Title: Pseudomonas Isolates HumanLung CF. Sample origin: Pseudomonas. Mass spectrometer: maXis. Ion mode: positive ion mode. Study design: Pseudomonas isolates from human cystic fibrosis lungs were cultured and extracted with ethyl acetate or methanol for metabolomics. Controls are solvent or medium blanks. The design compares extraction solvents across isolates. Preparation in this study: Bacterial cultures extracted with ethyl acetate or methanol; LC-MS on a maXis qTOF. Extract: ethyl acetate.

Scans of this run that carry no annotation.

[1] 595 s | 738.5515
m/e: 120.9656 164.0081 226.9511 413.2030 441.2376 575.5027 576.5033 597.4896 599.5038 735.4739
Relative intensity: 76 100 29 34 33 69 42 60 34 32

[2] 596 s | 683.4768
m/e: 119.0820 135.1138 164.0181 226.9491 374.0407 378.7305 532.3527 618.5547 655.3518 681.4344
Relative intensity: 86 90 80 86 100 86 95 81 85 81

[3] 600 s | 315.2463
m/e: 100.0566 170.0994 174.0455 187.0547 188.0656 195.1487 286.1823 299.7003 313.2117 313.2395
Relative intensity: 35 32 34 32 33 56 33 42 100 32

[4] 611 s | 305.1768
m/e: 78.0001 88.0329 182.8263 215.1305 299.6873 300.6870 303.1079 303.1367 303.1830
Relative intensity: 39 55 44 40 34 39 100 33 33

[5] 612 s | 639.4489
m/e: 158.9632 232.8076 283.2693 301.1494 311.2877 315.0830 552.2296 558.5219 599.8468 636.4778
Relative intensity: 86 96 92 94 86 88 96 86 88 100

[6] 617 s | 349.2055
m/e: 104.0583 139.1069 151.0971 156.0801 218.1758 231.0862 238.9275 346.1642 347.1639
Relative intensity: 51 61 64 58 71 53 52 57 100

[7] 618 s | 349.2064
m/e: 91.9527 127.1453 160.1302 218.1795 262.9395 267.2706 281.0028 332.2696 340.2962 347.1281
Relative intensity: 68 64 73 76 69 63 65 67 64 100

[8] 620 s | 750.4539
m/e: 226.9519 693.3426 709.3801 710.3850 711.3805 712.3828 713.3907
Relative intensity: 4 4 100 35 48 17 3

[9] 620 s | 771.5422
m/e: 195.0057 226.9516 241.9912 362.9247 415.2246 430.9095 498.8967 634.8699 635.8775 769.4960
Relative intensity: 78 100 27 48 32 68 33 33 30 30

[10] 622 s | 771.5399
m/e: 158.9627 195.0036 195.0629 226.9533 362.9260 430.9182 498.9034 565.7388 578.5306 769.4933
Relative intensity: 48 96 43 73 77 80 100 42 48 63

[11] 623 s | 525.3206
m/e: 191.1039 256.9635 283.2647 284.2613 314.1757 417.2440 522.0114 522.5932 523.2745 523.5977
Relative intensity: 35 41 50 34 47 36 36 86 38 100

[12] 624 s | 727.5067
m/e: 167.9811 226.9523 292.2391 360.2301 590.8410 591.5333 657.3708 669.5933 685.4368 725.4558
Relative intensity: 44 44 49 49 44 100 59 44 47 61

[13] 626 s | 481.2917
m/e: 185.0738 200.9530 226.9163 426.2491 441.2928 442.2931 450.1150 450.2416 479.2785 479.3318
Relative intensity: 52 63 64 51 100 52 46 67 54 45

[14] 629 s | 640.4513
m/e: 136.1127 214.1158 262.1499 283.2612 313.2019 445.9546 515.9337 553.3025 569.3175 638.2121
Relative intensity: 61 52 52 77 59 55 55 100 100 66

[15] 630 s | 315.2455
m/e: 184.9010 198.1847 228.1351 262.7690 296.3011 298.0228 302.1759 305.2410 313.2184
Relative intensity: 75 96 73 89 100 73 71 77 56

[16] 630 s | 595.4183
m/e: 199.0879 226.9510 265.2161 482.2825 525.2936 526.2916 546.8895 560.3057 566.9894 593.4178
Relative intensity: 83 74 57 57 72 100 62 57 70 68

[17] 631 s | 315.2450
m/e: 47.0686 122.0972 143.8541 158.8615 163.8400 245.1522 283.7981 290.8430 309.9793 313.2058
Relative intensity: 37 46 47 45 35 37 53 39 42 100

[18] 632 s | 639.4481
m/e: 158.9618 165.0161 174.9447 226.9468 283.2655 297.1506 362.9206 459.2790 569.3193 570.3163
Relative intensity: 59 62 57 91 91 49 93 52 100 87

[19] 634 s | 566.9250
m/e: 158.9669 159.9717 226.9532 268.2588 296.3485 362.9225 409.2643 430.9146 532.3674 565.3376
Relative intensity: 88 38 100 37 38 72 42 93 35 67

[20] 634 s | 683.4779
m/e: 151.1093 209.0351 216.9287 399.2040 430.9131 441.2778 465.2247 613.3386 669.0839 681.4090
Relative intensity: 81 100 87 83 90 85 100 96 92 98

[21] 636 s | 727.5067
m/e: 227.9488 258.1644 289.0106 345.8909 391.9158 563.5408 591.5372 685.4188 686.4384 688.4341
Relative intensity: 28 27 26 33 27 29 100 42 46 31

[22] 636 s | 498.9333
m/e: 144.0810 149.1325 158.9611 226.9534 227.9548 252.9167 362.9296 371.1843 430.9119 496.2449
Relative intensity: 10 10 24 100 13 11 19 9 11 11

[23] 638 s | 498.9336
m/e: 158.9625 181.1542 226.9520 284.9895 317.0993 362.9312 496.7689 496.8221 497.2448 497.3008
Relative intensity: 17 7 100 8 8 22 8 8 8 10

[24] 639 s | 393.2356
m/e: 129.9866 262.1981 266.9618 281.9409 377.2572 390.2550 390.3179 390.6756 391.1949 391.3248
Relative intensity: 100 47 41 52 41 55 42 44 59 41

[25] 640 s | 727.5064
m/e: 216.9201 226.9547 286.8700 318.0707 362.9306 401.2104 589.5317 591.5352 591.5866 685.4263
Relative intensity: 64 58 74 58 100 65 59 72 78 88

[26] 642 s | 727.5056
m/e: 158.9619 226.9538 311.1927 441.2992 499.9045 591.5320 685.4320 685.4677 724.5340 725.8199
Relative intensity: 48 50 58 51 47 100 91 99 49 53

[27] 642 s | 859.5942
m/e: 158.9609 226.9515 243.9421 269.2261 315.1522 320.8695 441.2983 442.2994 459.7527 794.8109
Relative intensity: 20 12 9 8 12 9 100 62 11 9

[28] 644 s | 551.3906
m/e: 203.0485 257.0815 271.1619 287.1461 447.2662 450.2333 481.2608 519.3148 548.5417 549.6140
Relative intensity: 36 31 35 44 41 34 100 33 35 36

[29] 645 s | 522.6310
m/e: 169.1565 221.1393 270.3140 318.8764 322.8680 327.9104 335.0426 455.3239 503.2994 519.3964
Relative intensity: 100 90 83 91 76 73 83 83 91 76

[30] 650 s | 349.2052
m/e: 105.9381 146.0556 158.9719 218.1743 219.1794 231.8099 270.9492 289.1966 307.2289 347.1254
Relative intensity: 50 39 49 68 45 43 42 42 50 100

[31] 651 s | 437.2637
m/e: 165.0135 239.1430 315.1570 351.1723 354.9856 369.0825 406.4879 425.0097 434.2845 435.2247
Relative intensity: 46 100 58 48 48 54 53 56 50 60

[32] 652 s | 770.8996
m/e: 195.0043 226.9524 362.9269 430.9090 566.8932 576.4937 597.4734 634.8669 702.8548 767.5373
Relative intensity: 50 100 47 21 29 21 21 46 26 23

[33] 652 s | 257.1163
m/e: 99.9434 133.0843 133.1187 172.9347 176.0728 239.1645 255.0822 255.1044
Relative intensity: 83 100 88 73 79 85 81 92

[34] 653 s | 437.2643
m/e: 165.1617 227.0632 304.9784 318.1768 395.2307 402.2587 406.7323 424.1936 435.1304 435.3418
Relative intensity: 85 84 90 95 75 74 100 82 79 85

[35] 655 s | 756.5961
m/e: 120.9632 184.0720 226.9482 358.2126 695.3598 696.3542 697.3650 711.3785 712.3796 713.3815
Relative intensity: 8 22 10 10 10 11 11 100 87 38

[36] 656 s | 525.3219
m/e: 175.1315 184.8385 210.1143 283.2621 368.9448 373.2067 403.1772 493.7885 522.5942 523.5995
Relative intensity: 25 23 25 33 24 23 26 24 100 42

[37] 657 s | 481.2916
m/e: 158.9642 213.0168 215.0893 246.1562 258.2983 273.2100 356.1709 441.2960 442.3020 479.2242
Relative intensity: 11 12 10 10 10 11 10 100 21 17

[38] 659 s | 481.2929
m/e: 180.9612 253.0936 311.2029 403.1572 441.1065 441.2953 441.3605 442.3034 443.2988 479.3029
Relative intensity: 10 10 10 10 10 100 14 50 12 18

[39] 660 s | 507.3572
m/e: 144.0786 186.0850 193.8977 291.2301 306.9011 437.2404 441.2979 496.3121 504.5102 505.2925
Relative intensity: 40 34 34 33 38 43 100 36 39 51

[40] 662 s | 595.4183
m/e: 144.9491 158.9629 292.1985 318.8126 362.9337 451.0233 525.2903 526.2828 593.5089 593.8921
Relative intensity: 46 93 51 48 54 49 100 70 65 48

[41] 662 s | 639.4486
m/e: 271.1620 283.2604 345.2323 359.2668 371.0766 375.9291 568.8948 569.3055 570.3069 636.0308
Relative intensity: 44 100 47 50 47 54 47 66 54 61

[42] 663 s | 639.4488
m/e: 127.0534 226.9583 227.9635 300.9903 309.2719 569.3121 603.3499 619.7433 637.4110 637.4512
Relative intensity: 67 69 67 64 64 93 67 69 89 100

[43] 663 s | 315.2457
m/e: 124.8807 244.1376 252.1165 258.1896 267.1698 294.3004 313.1555 313.2061
Relative intensity: 53 36 47 39 50 41 39 100

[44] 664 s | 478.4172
m/e: 149.0229 275.1736 277.9628 289.1668 341.7622 342.8592 441.2950 461.2849 475.3063 475.3639
Relative intensity: 56 29 27 31 33 28 100 28 26 33

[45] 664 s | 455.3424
m/e: 175.0130 252.8714 301.2042 329.1678 396.3864 398.4449 415.8145 453.0703 453.2199 453.3413
Relative intensity: 100 49 53 72 49 48 57 53 66 58

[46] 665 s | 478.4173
m/e: 149.0278 222.1137 226.8383 254.1423 258.1416 343.2202 364.8820 441.2525 441.2962 464.3923
Relative intensity: 67 74 64 71 58 100 61 58 100 67

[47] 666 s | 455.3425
m/e: 182.0145 201.0067 218.2082 250.8859 359.3734 395.1754 419.7552 420.3832 453.2106 453.8005
Relative intensity: 59 72 75 61 60 64 61 60 100 77

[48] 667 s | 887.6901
m/e: 226.9491 272.9887 294.9340 362.9273 455.3117 456.3181 457.3129 469.3143 885.6015 885.6793
Relative intensity: 14 19 9 10 100 29 14 9 10 20

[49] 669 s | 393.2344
m/e: 135.0100 149.0218 189.0879 198.2184 257.1264 287.1160 329.3714 362.2119 391.1558 391.1871
Relative intensity: 65 59 65 65 58 53 58 62 57 100

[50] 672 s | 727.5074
m/e: 129.9833 200.9532 226.9559 236.1556 582.6292 657.3572 685.4329 686.4424 687.4493 725.4730
Relative intensity: 37 36 68 35 36 54 100 54 46 44

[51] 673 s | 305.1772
m/e: 78.9659 238.0397 301.1250 302.1167 303.1028 303.1364 303.2242
Relative intensity: 31 25 23 27 27 100 27

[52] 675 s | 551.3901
m/e: 166.0885 265.9606 286.8999 475.2985 481.2597 483.2638 485.1607 504.2502 548.2617 549.4704
Relative intensity: 37 37 37 37 100 35 39 37 36 42

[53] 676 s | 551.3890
m/e: 85.8788 220.1786 243.9478 259.1174 347.1938 481.2576 482.2651 483.2562 540.3429 549.3631
Relative intensity: 39 35 35 35 35 100 36 49 35 44

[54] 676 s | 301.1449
m/e: 174.9655 237.0061 241.9414 284.1767 299.1153 299.1462 299.2121 299.3424
Relative intensity: 59 46 49 94 100 54 66 55

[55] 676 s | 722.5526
m/e: 226.9477 384.8924 448.8830 456.0096 526.3429 550.4860 556.8575 685.4346 716.2927 719.5034
Relative intensity: 53 26 24 24 26 27 24 100 28 33

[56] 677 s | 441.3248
m/e: 104.9982 210.1214 226.9044 260.0890 304.9578 309.2775 424.1283 438.2411 439.2394 439.7538
Relative intensity: 28 30 27 27 33 40 28 100 95 27

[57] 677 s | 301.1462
m/e: 178.1141 184.8887 232.9046 252.8215 253.8824 256.9700 267.1569 283.1739 298.3453 299.0743
Relative intensity: 48 49 66 54 48 53 54 100 44 67

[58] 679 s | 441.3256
m/e: 249.1940 309.2716 399.2537 399.2845 422.2138 438.1707 438.2432 439.1499 439.2413 439.3456
Relative intensity: 31 32 29 35 34 34 93 28 100 35

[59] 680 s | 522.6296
m/e: 265.9524 284.9160 315.0376 316.9474 387.8895 503.3096 507.2810 515.7902 520.3367 520.5475
Relative intensity: 39 41 50 39 41 100 44 39 37 84

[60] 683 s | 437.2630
m/e: 108.0846 188.9838 252.9005 254.7739 259.1624 270.9849 295.8486 324.0917 329.6813 435.3878
Relative intensity: 91 89 80 80 78 80 83 98 100 81
